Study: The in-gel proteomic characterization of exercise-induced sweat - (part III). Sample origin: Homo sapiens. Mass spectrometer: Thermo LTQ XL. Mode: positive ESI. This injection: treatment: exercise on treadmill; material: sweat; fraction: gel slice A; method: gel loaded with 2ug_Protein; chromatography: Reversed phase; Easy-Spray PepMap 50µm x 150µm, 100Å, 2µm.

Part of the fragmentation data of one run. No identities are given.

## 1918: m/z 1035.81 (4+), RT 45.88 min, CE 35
- 1201.80 (100)
- 959.02 (85)
- 953.05 (62)
- 1518.73 (59)
- 1517.64 (51)
- 1258.99 (44)
- 1265.80 (43)
- 1111.77 (42)
- 1017.49 (39)
- 1333.01 (39)
- 1015.99 (38)
- 861.41 (35)
- 1203.69 (34)
- 932.66 (34)
- 1438.75 (34)
- 1250.01 (33)
- 1087.85 (33)
- 1202.75 (32)
- 959.81 (32)
- 1116.80 (32)
- 1248.82 (31)
- 1023.23 (31)
- 914.80 (30)
- 1437.93 (30)
- 871.06 (30)
- 837.33 (30)
- 1018.46 (29)
- 870.15 (28)

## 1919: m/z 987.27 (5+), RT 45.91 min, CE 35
- 1242.85 (100)
- 932.18 (54)
- 1080.31 (40)
- 927.92 (22)
- 932.81 (19)
- 1237.28 (13)
- 1207.60 (12)
- 968.40 (11)
- 1113.09 (10)
- 910.94 (10)
- 848.15 (10)
- 1189.46 (9)
- 1074.02 (9)
- 1051.47 (9)
- 1074.76 (9)
- 969.44 (8)
- 1190.56 (8)
- 911.69 (7)
- 1208.64 (7)
- 1236.52 (6)
- 1201.45 (6)
- 1076.60 (6)
- 1013.60 (6)
- 1243.79 (6)
- 1094.42 (5)
- 1124.60 (5)
- 1107.70 (5)
- 960.85 (5)

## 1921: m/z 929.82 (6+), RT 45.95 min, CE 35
- 903.68 (100)
- 758.46 (95)
- 1205.43 (89)
- 907.14 (73)
- 960.77 (69)
- 1200.87 (65)
- 858.65 (57)
- 1138.59 (47)
- 882.22 (46)
- 1144.82 (40)
- 1144.21 (38)
- 1133.70 (37)
- 910.83 (32)
- 1182.29 (32)
- 968.60 (29)
- 1110.74 (29)
- 854.04 (27)
- 900.01 (27)
- 1183.52 (26)
- 943.37 (25)
- 998.71 (24)
- 1033.58 (24)
- 918.29 (23)
- 1037.41 (22)
- 999.33 (22)
- 964.21 (20)
- 972.79 (20)
- 759.59 (19)

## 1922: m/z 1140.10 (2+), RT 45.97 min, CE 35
- 1123.01 (100)
- 1074.96 (30)
- 1117.93 (27)
- 1083.55 (26)
- 1126.47 (24)
- 1122.17 (22)
- 1084.22 (19)
- 1114.14 (17)
- 1306.80 (15)
- 1109.49 (15)
- 964.59 (12)
- 955.65 (12)
- 1123.89 (11)
- 1113.26 (11)
- 1066.47 (10)
- 1110.36 (10)
- 1077.84 (10)
- 973.42 (10)
- 1202.51 (10)
- 1118.85 (10)
- 1075.80 (9)
- 956.44 (8)
- 959.64 (7)
- 1027.30 (7)
- 1421.86 (7)
- 1018.03 (7)
- 946.59 (7)
- 953.32 (6)

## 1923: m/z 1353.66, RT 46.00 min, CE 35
- 1268.73 (100)
- 1242.87 (21)
- 1292.16 (21)
- 1298.31 (19)
- 1242.13 (16)
- 1289.56 (14)
- 1335.94 (12)
- 1277.63 (9)
- 1155.11 (9)
- 1325.58 (8)
- 1133.75 (8)
- 811.30 (8)
- 1333.11 (8)
- 1269.60 (8)
- 793.45 (6)
- 1288.83 (6)
- 1296.46 (6)
- 1316.99 (6)
- 1089.85 (5)
- 1234.01 (5)
- 1220.14 (5)
- 1272.64 (5)
- 1265.44 (4)
- 587.20 (4)
- 1323.42 (4)
- 1049.55 (4)
- 910.30 (4)

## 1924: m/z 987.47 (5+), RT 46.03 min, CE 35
- 1242.67 (100)
- 932.28 (56)
- 1080.27 (22)
- 1112.98 (19)
- 1223.69 (18)
- 1013.85 (18)
- 1207.65 (14)
- 967.57 (13)
- 1051.15 (11)
- 960.34 (11)
- 1194.73 (11)
- 1124.65 (10)
- 1180.79 (10)
- 1007.73 (10)
- 969.29 (10)
- 1176.74 (9)
- 928.29 (9)
- 1156.06 (9)
- 971.12 (8)
- 1237.04 (8)
- 923.42 (8)
- 994.12 (7)
- 970.13 (7)
- 946.18 (7)
- 1200.73 (7)
- 968.21 (6)
- 1013.24 (6)
- 1113.77 (6)

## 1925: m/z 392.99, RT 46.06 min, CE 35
- 332.92 (100)
- 375.06 (13)
- 374.10 (12)
- 285.13 (9)
- 306.92 (5)
- 215.10 (5)
- 356.90 (4)
- 331.06 (4)
- 352.05 (4)
- 350.82 (3)

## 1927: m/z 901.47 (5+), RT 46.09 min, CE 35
- 1090.26 (100)
- 1061.95 (39)
- 882.25 (25)
- 1138.40 (22)
- 961.62 (22)
- 854.29 (18)
- 1144.49 (15)
- 858.63 (15)
- 875.55 (15)
- 1132.74 (13)
- 1110.64 (13)
- 1086.08 (11)
- 889.43 (11)
- 1001.08 (11)
- 1029.37 (11)
- 1033.44 (10)
- 1139.19 (9)
- 968.33 (9)
- 1053.44 (8)
- 870.26 (8)
- 850.36 (8)
- 878.01 (8)
- 879.82 (7)
- 883.45 (7)
- 980.56 (6)
- 1104.84 (6)
- 1334.51 (6)
- 846.67 (6)

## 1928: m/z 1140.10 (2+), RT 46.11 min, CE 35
- 1123.01 (100)
- 1122.14 (44)
- 1113.46 (35)
- 1123.83 (35)
- 1109.59 (32)
- 1117.92 (31)
- 1074.70 (24)
- 1126.87 (21)
- 1391.55 (19)
- 1083.69 (19)
- 1075.87 (18)
- 1118.83 (17)
- 1018.47 (17)
- 1202.68 (15)
- 964.89 (14)
- 956.45 (13)
- 1124.96 (13)
- 955.69 (13)
- 1114.40 (12)
- 1306.83 (12)
- 1078.80 (12)
- 1066.74 (12)
- 1107.32 (11)
- 1110.57 (11)
- 1077.75 (11)
- 1100.37 (10)
- 939.38 (10)
- 973.54 (10)

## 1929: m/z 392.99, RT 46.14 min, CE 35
- 332.95 (100)
- 375.07 (15)
- 374.25 (11)
- 285.00 (9)
- 306.94 (7)
- 352.05 (4)
- 357.01 (4)
- 215.04 (4)
- 331.11 (3)
- 373.14 (3)

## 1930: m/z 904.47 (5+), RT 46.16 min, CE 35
- 858.55 (100)
- 1090.45 (81)
- 1144.45 (71)
- 882.21 (58)
- 875.42 (58)
- 975.65 (50)
- 1138.46 (47)
- 854.26 (45)
- 878.16 (33)
- 1062.15 (32)
- 849.99 (26)
- 1110.70 (25)
- 976.63 (25)
- 892.35 (24)
- 886.55 (21)
- 1094.23 (20)
- 1072.69 (18)
- 871.00 (18)
- 860.68 (18)
- 883.14 (18)
- 1181.96 (17)
- 972.82 (16)
- 1033.84 (16)
- 887.26 (16)
- 968.51 (14)
- 1085.70 (14)
- 1001.12 (14)
- 1075.39 (13)

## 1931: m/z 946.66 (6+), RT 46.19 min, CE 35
- 1407.91 (100)
- 1406.76 (84)
- 1153.93 (71)
- 925.14 (71)
- 913.10 (64)
- 928.61 (62)
- 929.37 (56)
- 1101.65 (56)
- 1113.71 (48)
- 1050.85 (46)
- 1102.41 (44)
- 1176.23 (44)
- 927.35 (42)
- 1335.18 (39)
- 930.38 (38)
- 1148.11 (36)
- 984.34 (34)
- 1026.51 (31)
- 858.33 (31)
- 1272.58 (29)
- 1110.81 (28)
- 1154.68 (28)
- 1109.54 (28)
- 920.59 (28)
- 485.21 (27)
- 704.27 (27)
- 1061.61 (27)
- 926.10 (27)

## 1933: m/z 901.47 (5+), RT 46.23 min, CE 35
- 1090.23 (100)
- 882.12 (50)
- 1062.16 (29)
- 961.48 (26)
- 853.95 (26)
- 858.45 (25)
- 1144.34 (23)
- 1110.46 (22)
- 1086.26 (20)
- 1138.41 (20)
- 870.18 (14)
- 1001.14 (14)
- 887.48 (14)
- 1061.53 (12)
- 877.98 (12)
- 1033.56 (12)
- 1029.45 (12)
- 886.51 (10)
- 882.97 (10)
- 884.00 (10)
- 1122.90 (9)
- 1074.44 (8)
- 851.07 (8)
- 885.74 (8)
- 980.06 (8)
- 889.43 (8)
- 871.34 (8)
- 996.64 (7)

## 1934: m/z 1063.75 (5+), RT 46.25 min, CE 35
- 1201.18 (100)
- 1179.36 (73)
- 1157.85 (64)
- 1196.62 (26)
- 1033.84 (23)
- 1129.48 (15)
- 1026.61 (9)
- 1268.62 (7)
- 1175.11 (6)
- 515.43 (6)
- 1259.38 (5)
- 1049.17 (5)
- 1004.66 (5)
- 1162.15 (5)
- 1015.00 (5)
- 602.29 (5)
- 1255.22 (4)
- 1028.76 (4)
- 1036.75 (4)
- 1021.37 (4)
- 1202.11 (3)
- 1176.11 (3)
- 1184.20 (3)
- 1160.37 (3)
- 959.40 (3)
- 1248.68 (3)

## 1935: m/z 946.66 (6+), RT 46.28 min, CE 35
- 929.24 (100)
- 1296.45 (64)
- 928.10 (60)
- 1109.32 (57)
- 966.81 (48)
- 920.69 (46)
- 1153.93 (45)
- 1102.47 (44)
- 1407.98 (42)
- 1193.10 (41)
- 916.63 (36)
- 1118.06 (34)
- 935.29 (33)
- 1125.96 (32)
- 810.94 (28)
- 924.54 (28)
- 780.76 (28)
- 984.71 (28)
- 1208.57 (27)
- 1099.02 (26)
- 1293.35 (25)
- 890.91 (24)
- 1107.62 (24)
- 1106.27 (24)
- 1230.04 (24)
- 812.53 (23)
- 1172.78 (23)
- 1166.21 (23)

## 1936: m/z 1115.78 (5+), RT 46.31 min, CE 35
- 1103.42 (100)
- 1100.02 (57)
- 1229.10 (49)
- 1099.18 (39)
- 1285.66 (24)
- 1175.75 (22)
- 1200.31 (22)
- 1343.64 (22)
- 1209.67 (19)
- 1257.02 (18)
- 1212.93 (18)
- 1159.70 (17)
- 964.56 (15)
- 1445.67 (15)
- 1266.48 (13)
- 1334.86 (13)
- 943.02 (13)
- 1184.01 (12)
- 1446.43 (12)
- 845.54 (11)
- 932.56 (11)
- 1235.19 (11)
- 878.51 (11)
- 1016.42 (11)
- 1053.01 (10)
- 1053.80 (10)
- 1413.80 (10)
- 1225.28 (10)

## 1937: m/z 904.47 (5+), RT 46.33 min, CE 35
- 858.45 (100)
- 975.51 (78)
- 1144.34 (77)
- 882.26 (74)
- 968.49 (70)
- 1138.23 (70)
- 1090.12 (62)
- 1062.25 (62)
- 875.38 (60)
- 854.07 (59)
- 1090.83 (55)
- 1110.65 (54)
- 886.54 (52)
- 892.57 (36)
- 1182.15 (35)
- 878.11 (32)
- 1033.90 (32)
- 1093.88 (30)
- 1053.61 (27)
- 871.46 (22)
- 1001.31 (22)
- 888.76 (21)
- 1086.14 (20)
- 1296.94 (20)
- 1057.54 (20)
- 1072.51 (19)
- 1132.58 (17)
- 631.49 (16)

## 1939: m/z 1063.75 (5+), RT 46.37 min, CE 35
- 1157.69 (100)
- 1179.36 (75)
- 1201.15 (70)
- 1033.80 (41)
- 1129.62 (36)
- 1045.62 (22)
- 1026.74 (18)
- 1259.68 (17)
- 1196.67 (16)
- 1174.82 (14)
- 1234.49 (13)
- 1030.51 (10)
- 1008.09 (9)
- 958.64 (9)
- 996.18 (9)
- 1031.52 (9)
- 1224.11 (9)
- 1004.25 (8)
- 1034.48 (7)
- 1037.52 (7)
- 1175.93 (7)
- 1205.21 (7)
- 1161.49 (7)
- 1257.42 (7)
- 916.87 (7)
- 1177.21 (7)
- 1243.16 (6)
- 1263.60 (6)

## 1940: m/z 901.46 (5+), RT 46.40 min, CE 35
- 1090.24 (100)
- 858.41 (37)
- 1062.03 (34)
- 882.34 (31)
- 1138.45 (24)
- 961.60 (23)
- 1110.56 (20)
- 972.61 (17)
- 854.03 (15)
- 1033.77 (13)
- 1001.13 (12)
- 878.87 (12)
- 889.18 (12)
- 1086.57 (12)
- 1053.38 (11)
- 883.48 (11)
- 1072.52 (10)
- 871.19 (10)
- 1144.16 (10)
- 1085.59 (9)
- 1029.14 (9)
- 854.65 (9)
- 1057.59 (9)
- 968.48 (9)
- 1296.64 (8)
- 875.21 (8)
- 1091.01 (8)
- 1074.58 (7)

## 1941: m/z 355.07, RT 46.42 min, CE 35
- 267.01 (100)
- 284.96 (15)
- 337.12 (4)
- 339.19 (4)

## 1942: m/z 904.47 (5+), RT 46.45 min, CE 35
- 1090.59 (100)
- 858.62 (67)
- 882.36 (66)
- 875.38 (53)
- 1144.34 (50)
- 1138.76 (47)
- 975.68 (41)
- 854.08 (40)
- 1110.56 (39)
- 1062.08 (35)
- 891.91 (33)
- 968.60 (25)
- 1094.15 (24)
- 1182.03 (24)
- 1053.57 (23)
- 890.45 (21)
- 870.93 (20)
- 1001.33 (19)
- 1111.19 (18)
- 860.66 (18)
- 1137.95 (18)
- 1034.06 (18)
- 871.69 (17)
- 878.35 (17)
- 883.11 (17)
- 972.83 (17)
- 888.82 (17)
- 859.96 (15)

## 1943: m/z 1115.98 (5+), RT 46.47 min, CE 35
- 1103.31 (100)
- 1099.55 (60)
- 1229.11 (44)
- 1056.32 (27)
- 1200.12 (26)
- 1100.29 (26)
- 1343.58 (25)
- 1213.03 (22)
- 964.39 (22)
- 1446.18 (20)
- 1209.50 (19)
- 958.84 (19)
- 1257.19 (19)
- 942.87 (17)
- 1201.15 (17)
- 1241.33 (17)
- 1175.71 (16)
- 1045.57 (16)
- 1177.39 (16)
- 1053.91 (16)
- 1329.69 (15)
- 1258.00 (14)
- 927.07 (14)
- 1103.94 (14)
- 1159.44 (14)
- 1265.90 (13)
- 1184.12 (13)
- 1224.68 (13)

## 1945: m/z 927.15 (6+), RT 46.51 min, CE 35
- 904.21 (100)
- 1201.47 (65)
- 900.35 (64)
- 1129.65 (63)
- 858.53 (52)
- 1144.24 (47)
- 968.50 (47)
- 1196.82 (41)
- 1138.46 (39)
- 972.94 (38)
- 758.54 (37)
- 1157.76 (36)
- 1179.56 (34)
- 882.22 (32)
- 779.98 (31)
- 1296.72 (29)
- 1033.53 (27)
- 854.10 (27)
- 1008.72 (26)
- 957.31 (25)
- 1130.35 (24)
- 990.94 (24)
- 915.68 (23)
- 896.65 (22)
- 1110.76 (21)
- 762.16 (20)
- 910.92 (20)
- 1034.25 (20)

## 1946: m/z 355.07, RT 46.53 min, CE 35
- 267.01 (100)
- 284.99 (14)
- 338.93 (5)
- 337.16 (3)

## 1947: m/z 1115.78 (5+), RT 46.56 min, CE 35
- 1103.50 (100)
- 1229.09 (38)
- 1099.72 (30)
- 1056.46 (27)
- 1100.40 (27)
- 964.71 (24)
- 1212.75 (23)
- 1200.80 (23)
- 1445.99 (19)
- 1285.73 (19)
- 959.98 (18)
- 1098.92 (18)
- 1175.65 (17)
- 959.04 (17)
- 1209.51 (17)
- 1224.51 (17)
- 932.64 (17)
- 1329.84 (16)
- 1414.22 (16)
- 1257.81 (16)
- 1177.40 (15)
- 1266.42 (15)
- 1297.01 (15)
- 1334.68 (15)
- 845.41 (14)
- 1043.64 (13)
- 1344.09 (13)
- 1183.76 (13)

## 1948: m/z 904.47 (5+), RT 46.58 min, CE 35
- 882.47 (100)
- 1144.57 (80)
- 1090.82 (78)
- 858.91 (77)
- 975.62 (73)
- 1094.48 (70)
- 892.52 (42)
- 853.98 (41)
- 1111.03 (39)
- 878.01 (37)
- 875.69 (36)
- 1062.08 (34)
- 1090.14 (32)
- 1138.74 (32)
- 1033.90 (30)
- 886.68 (28)
- 858.17 (27)
- 1138.12 (24)
- 854.59 (23)
- 976.62 (23)
- 890.82 (22)
- 1139.41 (22)
- 849.68 (21)
- 972.87 (19)
- 1297.10 (19)
- 887.51 (18)
- 968.45 (18)
- 1110.37 (17)

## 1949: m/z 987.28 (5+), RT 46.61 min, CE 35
- 1242.67 (100)
- 932.26 (49)
- 967.79 (38)
- 968.80 (24)
- 911.24 (21)
- 1080.66 (20)
- 1207.53 (19)
- 928.13 (19)
- 1013.57 (17)
- 1112.86 (15)
- 1080.01 (15)
- 1236.40 (11)
- 969.82 (11)
- 923.01 (10)
- 966.51 (10)
- 958.99 (9)
- 1171.76 (9)
- 1190.63 (8)
- 865.29 (8)
- 1181.15 (8)
- 975.14 (8)
- 1007.72 (8)
- 1113.51 (8)
- 1156.33 (8)
- 956.51 (8)
- 1001.47 (8)
- 1194.68 (7)
- 1399.92 (7)

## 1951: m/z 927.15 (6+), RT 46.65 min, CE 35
- 1201.25 (100)
- 903.95 (83)
- 900.50 (56)
- 1144.36 (45)
- 1296.69 (43)
- 858.52 (42)
- 1138.58 (42)
- 758.46 (37)
- 911.27 (35)
- 904.81 (35)
- 1157.79 (34)
- 762.33 (34)
- 882.18 (33)
- 1110.61 (33)
- 854.05 (32)
- 1220.48 (30)
- 780.21 (30)
- 968.64 (26)
- 1179.58 (24)
- 1182.00 (23)
- 972.94 (23)
- 1129.30 (23)
- 957.55 (22)
- 896.79 (20)
- 1033.62 (19)
- 877.91 (19)
- 1197.07 (18)
- 1175.13 (17)

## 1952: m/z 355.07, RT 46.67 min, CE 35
- 266.99 (100)
- 284.90 (14)
- 337.10 (4)
- 339.06 (3)

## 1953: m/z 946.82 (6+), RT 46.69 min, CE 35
- 928.44 (100)
- 910.08 (75)
- 929.30 (74)
- 925.59 (58)
- 1044.53 (46)
- 899.94 (41)
- 1138.67 (41)
- 1102.50 (35)
- 1153.11 (32)
- 824.70 (28)
- 1407.92 (28)
- 926.81 (26)
- 1250.30 (26)
- 1160.46 (26)
- 758.48 (25)
- 1133.97 (24)
- 1230.45 (23)
- 1409.14 (23)
- 1081.20 (22)
- 1406.95 (22)
- 902.87 (22)
- 886.32 (22)
- 829.32 (22)
- 1057.99 (21)
- 708.32 (21)
- 1041.83 (21)
- 1151.47 (21)
- 1372.90 (20)
